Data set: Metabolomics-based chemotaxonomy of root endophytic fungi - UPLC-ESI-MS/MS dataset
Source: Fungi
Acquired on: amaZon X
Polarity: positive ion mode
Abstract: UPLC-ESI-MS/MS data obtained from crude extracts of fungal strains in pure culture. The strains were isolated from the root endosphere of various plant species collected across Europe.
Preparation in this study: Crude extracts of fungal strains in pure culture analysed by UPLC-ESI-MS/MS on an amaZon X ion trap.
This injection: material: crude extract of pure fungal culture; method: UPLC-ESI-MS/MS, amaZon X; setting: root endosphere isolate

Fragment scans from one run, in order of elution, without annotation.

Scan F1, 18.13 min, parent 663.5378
strong (>30%): 551.2963 607.2900 608.2567
medium (5-30%): 495.2154 543.3358 552.2451 647.3465 648.3468
weak (<5%): 496.2387 544.3586 549.2604 553.3232 609.2670

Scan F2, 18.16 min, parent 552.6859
strong (>30%): 361.8887
medium (5-30%): 359.9032 362.8633 455.1873 471.6866 472.5590 473.3897 474.3231 489.2044 490.5345 490.9497 491.2562 492.1315 492.5790 493.1963 493.9913 494.6872 522.7834 523.1901 523.6520 524.1958
weak (<5%): 453.1811 473.7982 475.1788 475.8386 476.0057 476.8188 493.4550 494.8371 495.3242 497.2389 500.2481 501.8493 522.4825 523.8751 531.0974

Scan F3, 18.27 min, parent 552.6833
strong (>30%): 361.9000
medium (5-30%): 359.8647 362.8956 455.2644 471.6813 472.4513 472.8826 473.1699 473.6920 474.2906 490.4095 490.7837 491.3175 491.7012 492.0890 492.4214 492.9645 493.3053 494.1167 495.1389 522.8820 523.4519 523.8239 550.6098
weak (<5%): 363.8245 471.0138 473.3437 474.6877 475.0950 475.7399 490.0034 493.5206 494.6654 495.9124 521.1859 524.0276

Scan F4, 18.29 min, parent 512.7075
strong (>30%): 434.2150 466.7565 471.6886 472.5293 472.8279 473.5151 475.3633 484.7454 485.1862 485.5656 485.8236 486.5609 487.3272 487.6693 489.2837 490.1003 490.3936 491.8529 492.2449 493.1156 493.5724 493.8693 494.3447 494.6671 504.1425 504.5810 505.7678 510.6606
medium (5-30%): 435.1245 455.3480 486.2604 495.1492 495.5755 505.3328 506.4483 509.2638

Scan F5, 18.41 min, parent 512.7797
strong (>30%): 455.1657 471.6579 473.2267 473.8053 474.4344 474.7748 483.6953 484.3517 484.6773 485.2065 485.5120 485.9733 486.3437 487.0448 487.7602 489.9055 490.5193 490.7672 491.0699 491.3639 491.9398 492.5585 493.0529 493.5697 493.8986 494.2693 494.5217 494.8524 495.3103 496.4189 504.5970 505.1197 505.7385 506.5610 507.5137 508.5125

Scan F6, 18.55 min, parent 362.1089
strong (>30%): 199.9944 261.9429 289.8593
medium (5-30%): 155.9784 171.9639 196.2405 197.1467 200.9907 217.8070 218.9651 219.2743 236.7946 245.8428 287.0333 298.1444 301.3471 309.9146 315.1560 315.8574 317.8341 318.8207 319.8376 332.9534 335.8395 336.7682 337.6679 338.7542 339.1628 340.9564 341.6813 342.0974 343.0388 343.7953 344.7418 345.2985 350.2092

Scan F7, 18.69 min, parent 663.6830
strong (>30%): 551.2975 607.3209 608.2759
medium (5-30%): 495.2692 496.2745 552.2532 609.3071 647.3414 648.2836
weak (<5%): 553.3650 564.6863 606.1387 616.9386 645.7945 648.6073

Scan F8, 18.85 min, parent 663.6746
strong (>30%): 551.2731 607.3038 608.2867
medium (5-30%): 495.2152 496.2463 552.2339 609.2307 647.3726 648.3483
weak (<5%): 420.6792 494.4118 550.7633 553.2625 564.7512 616.8914 629.7827 649.3203

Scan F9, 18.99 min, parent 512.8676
strong (>30%): 455.1325 466.0512 472.8223 474.1945 484.6724 485.0592 485.7138 485.9977 486.9715 487.7308 488.3023 489.1486 489.5288 490.7114 491.2103 492.5782 493.1038 493.7115 494.8399 495.0830 495.7487 496.1126 503.3100 503.6738 504.3631 504.6942 505.0239 505.7226
medium (5-30%): 455.3940 466.9688 471.0326 486.2541 507.2755 507.9294 508.2526 508.8286

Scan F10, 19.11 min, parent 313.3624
strong (>30%): 109.1332 151.1300 237.1211 291.1212
medium (5-30%): 103.1138 131.0218 177.1778 215.0837 239.2113 256.2080 257.2860 267.0284 273.9578 284.9595 296.1458
weak (<5%): 255.1142 268.2051

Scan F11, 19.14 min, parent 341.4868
strong (>30%): 109.1083 123.1394 145.1152 248.1156 285.1545 331.9242
medium (5-30%): 124.0478 124.9597 151.1947 159.1118 163.0835 227.2078 229.0831 240.3035 250.1732 267.3327 284.1146 314.2718 323.2358 324.0528 329.1157
weak (<5%): 149.1420 233.1375 242.9228

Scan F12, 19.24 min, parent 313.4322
strong (>30%): 123.1670 270.1169
medium (5-30%): 111.0830 124.0841 125.1468 138.9035 215.1158 221.0250 257.1359 257.3063 282.9292 285.2402 296.9594
weak (<5%): 109.0805 140.0177

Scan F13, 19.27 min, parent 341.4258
strong (>30%): 123.0846 149.0821 254.0844 267.2201 271.3094 284.9597 324.9613
medium (5-30%): 119.0534 190.0491 229.1779 257.0518 268.2694 277.0844 299.8298 323.2092
weak (<5%): 137.1350 185.9156

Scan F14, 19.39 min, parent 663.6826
strong (>30%): 551.2444 607.2603 608.2704
medium (5-30%): 495.2224 552.2907 607.9282
weak (<5%): 473.7456 496.2460 552.9789 553.2936 571.6158 609.2897 635.4907 647.1790 647.4604

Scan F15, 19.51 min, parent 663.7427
strong (>30%): 551.2427 552.2520 607.2769 608.2599
medium (5-30%): 495.1786 496.2143 553.2989 609.3087 647.3784 648.2936
weak (<5%): 550.7509 606.5913
